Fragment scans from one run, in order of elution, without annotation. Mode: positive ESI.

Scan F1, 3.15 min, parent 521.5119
155.106 42
167.935 57
229.921 47
230.274 74
266.825 49
281.131 44
307.159 54
361.943 41
395.480 44
423.261 44
425.735 50
428.262 54
431.324 42
433.936 50
436.774 51
455.021 63
463.255 44
473.724 40
500.174 42
507.498 100
507.980 55
519.298 53

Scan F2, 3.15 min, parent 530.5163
133.088 42
175.142 37
177.113 100
217.948 52
221.050 62
234.928 53
253.019 41
293.000 52
295.834 36
311.267 30
313.202 38
336.886 46
430.144 50
432.758 53
436.787 47
445.274 55
448.257 37
489.811 52
491.013 31
506.239 46
507.510 51
528.133 38

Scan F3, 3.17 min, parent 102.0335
79.015 32
88.024 100
97.027 35

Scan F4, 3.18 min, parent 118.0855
97.016 15
118.086 100

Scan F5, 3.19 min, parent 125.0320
81.013 30
83.060 100

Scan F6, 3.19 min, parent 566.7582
166.093 34
170.026 41
179.031 39
347.120 31
460.235 36
461.767 28
467.298 40
467.797 29
468.301 46
469.780 100
470.275 34
470.779 45
472.254 63
472.307 39
472.759 32
473.265 29
484.196 32
489.310 28
499.281 36
521.211 30
539.685 31
547.518 28

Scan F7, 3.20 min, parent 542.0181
102.063 50
177.110 43
265.164 30
276.014 42
282.810 36
293.197 33
300.913 37
302.041 34
339.056 31
395.483 41
414.748 48
445.280 83
445.815 42
446.290 50
447.771 57
450.262 48
487.206 40
496.269 59
498.492 56
507.507 100
508.009 54
531.006 64

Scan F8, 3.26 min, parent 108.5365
90.948 58
93.658 63
98.509 100

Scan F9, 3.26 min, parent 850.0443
175.988 38
227.921 23
236.959 29
248.918 36
250.914 23
318.921 30
423.073 29
483.973 37
490.925 27
492.795 32
505.028 37
523.943 24
543.952 30
563.986 27
583.965 34
611.532 31
631.149 23
675.983 29
680.866 27
807.994 100
809.014 34
850.044 38

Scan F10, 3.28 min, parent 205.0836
162.014 21
163.940 20
185.932 15
187.159 16
194.067 19
199.140 18
205.083 100

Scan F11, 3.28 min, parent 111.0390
87.005 79
88.020 100
96.008 68
97.028 99
99.010 99

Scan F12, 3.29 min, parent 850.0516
157.090 40
225.948 53
230.926 32
245.954 43
269.925 40
307.926 48
328.964 33
357.952 50
401.894 42
467.987 39
468.839 44
480.873 32
525.199 39
563.963 35
577.183 42
583.639 36
695.987 34
728.760 52
807.996 100
808.072 36
809.018 37
850.058 39

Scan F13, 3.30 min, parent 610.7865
144.074 28
166.087 78
196.092 34
234.069 30
278.096 28
489.196 28
502.809 30
505.787 36
511.322 75
513.812 68
514.052 45
514.312 55
516.278 100
516.780 95
517.275 36
517.776 28
524.256 28
532.753 30
560.310 31
561.757 33
564.241 48
567.738 34

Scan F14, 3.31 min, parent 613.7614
102.070 22
166.091 27
231.056 23
297.101 22
317.913 25
330.964 22
397.193 23
427.960 38
514.471 28
514.818 34
516.280 71
516.784 100
517.799 39
524.821 25
553.246 33
554.837 24
564.260 28
565.257 25
567.741 52
568.239 26
569.353 27
596.124 23

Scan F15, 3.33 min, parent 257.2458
103.078 18
111.115 38
114.087 28
116.980 25
117.090 26
131.112 25
144.000 27
151.077 31
151.096 37
159.142 28
169.035 33
191.162 16
204.103 21
205.198 29
234.133 31
237.060 22
239.150 38
239.247 31
241.136 14
255.094 25
257.245 100

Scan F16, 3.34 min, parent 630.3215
166.091 37
177.117 54
210.114 34
217.016 34
243.984 34
265.161 28
316.069 30
328.229 26
394.216 32
457.068 30
505.126 26
523.916 34
533.342 72
533.848 39
534.365 27
535.808 100
536.821 40
564.917 34
583.778 70
584.287 48
612.373 31
613.337 28

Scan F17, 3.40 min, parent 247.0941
97.061 10
105.069 15
129.055 5
132.074 7
133.950 7
171.098 12
177.100 8
182.908 10
185.076 8
189.106 9
189.128 3
193.179 5
202.100 13
205.133 34
206.117 16
215.093 12
223.147 11
223.236 3
226.103 16
230.959 15
247.094 100

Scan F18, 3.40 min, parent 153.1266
97.075 25
106.990 28
112.148 29
113.960 43
124.086 29
135.098 100
135.116 65
136.107 16
139.043 42
153.129 92

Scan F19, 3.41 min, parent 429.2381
125.029 20
133.086 14
140.071 14
161.102 14
196.130 20
204.845 18
205.130 100
206.135 43
221.141 19
222.945 17
224.143 24
247.095 72
248.097 16
249.025 14
256.862 18
299.057 16
303.058 21
310.023 19
350.168 15
357.151 24
367.085 15
396.203 21

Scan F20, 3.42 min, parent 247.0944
89.060 15
101.987 12
115.053 12
117.997 8
132.079 10
133.061 10
151.980 9
160.082 10
169.084 7
171.100 7
187.004 8
202.080 10
205.132 25
207.142 15
238.900 10
247.096 100

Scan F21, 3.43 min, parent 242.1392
97.986 45
105.068 76
123.080 48
133.063 76
134.069 29
146.855 58
156.135 95
171.116 39
172.064 33
174.934 8
183.151 50
191.033 17
202.968 48
207.102 62
219.012 36
219.197 38
224.164 100

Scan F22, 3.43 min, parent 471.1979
89.060 13
165.027 16
166.091 19
232.131 21
247.094 100
248.100 25
249.109 13
254.139 19
320.182 18
338.102 15
342.870 21
349.183 20
357.223 15
367.036 15
407.910 17
440.004 16
440.250 17
441.039 18
455.242 14
461.271 29
461.780 16
469.239 20

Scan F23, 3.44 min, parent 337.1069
121.099 27
153.109 22
159.007 23
170.976 32
173.098 28
197.017 35
283.158 24
289.069 24
303.311 16
309.131 13
314.135 27
319.286 33
337.105 100

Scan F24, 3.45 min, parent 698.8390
133.087 27
177.107 42
208.136 28
321.254 36
338.116 30
551.311 29
599.381 33
599.875 36
600.389 28
601.860 62
602.366 100
604.342 55
604.833 88
605.284 33
608.090 40
609.841 28
622.876 33
641.288 29
641.827 33
650.328 41
653.351 40
657.805 28

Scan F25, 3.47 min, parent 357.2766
149.162 11
161.132 12
163.150 16
175.095 16
180.150 23
190.196 15
225.031 14
238.226 12
238.292 10
242.032 7
254.207 100
255.217 31
256.225 42
257.237 20
288.924 12
295.188 14
314.181 10
317.222 17
339.111 7
339.379 8
349.220 16
355.335 6

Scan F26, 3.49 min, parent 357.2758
112.077 29
136.117 18
153.126 23
209.060 21
222.071 29
241.123 21
245.109 17
254.127 5
254.213 100
254.320 5
255.015 6
255.216 39
256.213 17
256.237 29
257.950 14
336.083 24
341.231 19
349.231 20
357.278 46

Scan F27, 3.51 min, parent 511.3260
89.059 100
133.087 47
144.074 52
157.083 48
166.111 61
177.108 61
196.092 63
215.058 45
221.144 47
229.924 56
254.139 47
255.965 46
324.884 46
379.968 53
396.976 54
415.101 48
415.255 43
439.246 56
494.802 47
505.779 54
508.940 44
511.329 46

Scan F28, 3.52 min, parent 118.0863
94.952 8
118.086 100

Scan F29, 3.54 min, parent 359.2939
108.062 28
163.086 29
227.090 25
232.106 33
235.044 15
238.212 62
254.212 24
255.116 22
255.205 15
256.225 100
256.308 14
257.232 26
293.173 24
313.002 17
313.194 35
331.211 30
341.907 50
357.272 21
359.293 53

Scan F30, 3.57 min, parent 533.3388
133.085 77
144.078 99
190.984 88
265.135 85
303.110 85
414.056 65
433.995 68
436.118 65
460.276 100
460.930 64
465.933 65
467.385 63
468.335 69
469.252 70
474.087 96
493.028 69
493.907 81
499.916 69
502.244 91
525.327 62
527.297 64
528.306 67

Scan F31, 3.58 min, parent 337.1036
164.111 13
239.232 11
241.015 19
242.183 8
242.264 26
243.246 17
257.226 17
272.741 3
275.143 19
278.875 25
280.961 27
291.124 25
291.297 28
294.141 17
294.823 27
296.902 15
310.054 31
316.943 19
319.279 36
335.329 11
337.100 100

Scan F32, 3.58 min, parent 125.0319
107.952 80
113.034 100

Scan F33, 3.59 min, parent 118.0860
107.515 13
118.085 100

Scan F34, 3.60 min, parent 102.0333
79.017 24
82.021 22
88.023 37
88.117 8
89.026 25
97.010 19
97.028 100
98.025 22
100.035 21

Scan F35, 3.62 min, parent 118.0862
95.066 9
118.087 100

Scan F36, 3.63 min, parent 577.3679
89.056 36
133.084 57
147.065 45
222.142 36
309.201 34
310.012 34
319.926 32
336.215 41
337.116 45
355.201 36
357.219 59
419.133 46
457.285 34
496.974 34
512.624 63
515.247 34
529.043 31
560.343 35
562.557 57
568.847 52
571.823 46
577.370 100

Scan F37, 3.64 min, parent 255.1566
125.033 41
143.107 41
159.132 39
171.986 39
178.999 50
189.041 48
195.914 34
198.051 12
209.135 38
214.989 29
237.139 41
237.219 37
239.146 21
239.170 5
240.164 46
255.157 100

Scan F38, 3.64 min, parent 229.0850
99.986 36
101.064 49
105.035 54
120.086 39
129.055 31
147.062 52
151.040 100
153.089 41
171.101 36
173.096 36
183.145 40
213.075 44
229.083 88

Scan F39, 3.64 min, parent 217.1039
135.931 30
148.978 31
169.037 44
173.049 10
180.954 47
192.967 26
200.087 34
217.107 100

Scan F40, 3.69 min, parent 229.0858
123.061 100
139.113 81
151.035 16
152.984 66
153.125 91
163.940 80
175.026 54
186.988 31
212.052 84
219.074 56
224.909 54

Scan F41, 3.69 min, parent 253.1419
82.027 88
111.115 88
125.029 66
125.098 100
151.940 91
152.969 90
154.982 91
178.117 72
183.910 46
193.123 96
195.174 76
210.956 67
211.089 91
219.206 70
226.013 82
229.018 51
233.125 97
248.997 60

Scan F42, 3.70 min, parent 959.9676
218.092 49
256.885 32
310.983 32
335.009 19
478.757 31
512.836 23
518.759 27
519.869 44
528.179 26
556.880 29
576.734 24
597.825 34
620.967 30
621.025 20
621.845 32
627.808 30
677.995 37
867.344 26
874.307 32
942.974 20
958.009 26
959.970 100

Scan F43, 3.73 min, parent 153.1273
81.088 11
93.067 25
113.960 11
134.982 19
135.113 27
135.966 27
153.129 100

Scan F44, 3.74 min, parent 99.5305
88.023 100
90.524 45
90.539 59
94.534 53

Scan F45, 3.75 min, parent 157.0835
117.036 25
124.066 24
136.899 20
137.125 23
138.135 29
157.084 100

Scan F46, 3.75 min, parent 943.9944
256.968 20
282.890 14
288.985 16
364.026 20
380.763 20
434.957 16
464.690 17
468.125 12
491.097 11
500.023 15
525.842 18
575.913 20
591.107 12
631.319 14
669.759 14
720.578 11
723.446 20
741.697 12
815.855 20
840.840 11
922.023 12
943.991 100

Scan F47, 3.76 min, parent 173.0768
113.093 46
136.927 69
149.935 49
150.023 49
154.965 52
159.067 65
160.062 25
163.000 41
173.078 100

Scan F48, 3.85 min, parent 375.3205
109.098 47
149.058 23
155.135 20
160.109 26
167.053 41
171.137 35
184.134 100
188.814 4
210.142 36
216.152 25
263.235 32
269.125 32
272.206 47
274.082 28
275.160 35
307.103 39
331.217 29
346.202 10
373.239 37

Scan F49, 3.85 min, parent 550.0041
116.015 51
133.973 38
226.974 52
229.954 38
266.977 46
292.819 36
313.167 40
316.005 52
421.990 56
433.949 37
471.162 44
471.360 59
520.522 46
523.215 38
526.991 37
527.503 35
527.987 39
531.499 37
538.513 41
538.993 35
540.503 100
543.192 45

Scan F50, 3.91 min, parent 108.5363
87.005 23
89.506 100
96.006 55
97.512 41
98.510 78
108.536 45

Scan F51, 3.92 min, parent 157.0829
105.015 30
115.965 14
117.935 20
133.047 21
139.108 7
140.144 19
145.073 27
147.050 16
157.082 100

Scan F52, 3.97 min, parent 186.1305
101.855 54
109.062 45
125.033 48
125.982 36
127.091 37
144.002 36
162.009 27
163.112 34
163.135 34
164.119 46
165.065 34
165.108 37
172.150 9
176.056 43
181.128 100
186.127 42

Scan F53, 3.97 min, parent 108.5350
86.507 19
96.020 28
97.512 18
98.513 100
98.680 25
106.538 26
108.538 22

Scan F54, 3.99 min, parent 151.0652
89.058 22
90.950 46
90.975 46
97.065 45
128.014 57
131.974 37
135.103 100

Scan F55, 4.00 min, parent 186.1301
79.021 42
83.082 44
99.063 42
100.065 32
125.983 46
126.986 37
127.095 48
145.098 56
146.006 54
162.001 48
162.903 16
163.116 88
163.142 19
164.111 34
165.162 32
166.968 38
167.104 43
180.016 46
181.123 81
186.127 100

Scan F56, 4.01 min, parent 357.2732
90.974 43
105.035 45
129.053 35
170.163 29
195.141 26
197.029 20
197.156 35
225.043 28
238.166 30
243.035 31
254.209 100
255.213 43
256.229 11
275.196 18
278.945 22
281.861 30
299.117 50
300.106 24
321.945 16
323.231 29
331.225 28
355.286 23

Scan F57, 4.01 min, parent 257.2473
80.945 55
89.058 53
109.098 43
129.091 43
157.083 25
159.132 55
163.129 41
183.086 35
191.025 37
196.955 37
221.020 15
223.005 27
235.083 25
237.096 24
257.244 100

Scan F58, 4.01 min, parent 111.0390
87.006 63
88.022 50
91.026 50
96.010 52
97.026 50
99.014 100
100.876 8
111.041 41

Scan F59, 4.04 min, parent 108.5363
86.906 21
96.010 29
97.516 34
98.511 100

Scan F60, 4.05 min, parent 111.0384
77.996 20
87.004 54
88.023 100
97.027 71
99.015 22
99.956 16
109.017 25
109.037 18

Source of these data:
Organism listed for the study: Homo sapiens
Instrument: maXis
Preparation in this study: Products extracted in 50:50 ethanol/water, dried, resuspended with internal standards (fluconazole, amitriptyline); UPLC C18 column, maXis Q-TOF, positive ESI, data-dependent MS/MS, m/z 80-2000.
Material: personal beauty product
Method: UPLC-Q-TOF maXis positive mode
Dataset: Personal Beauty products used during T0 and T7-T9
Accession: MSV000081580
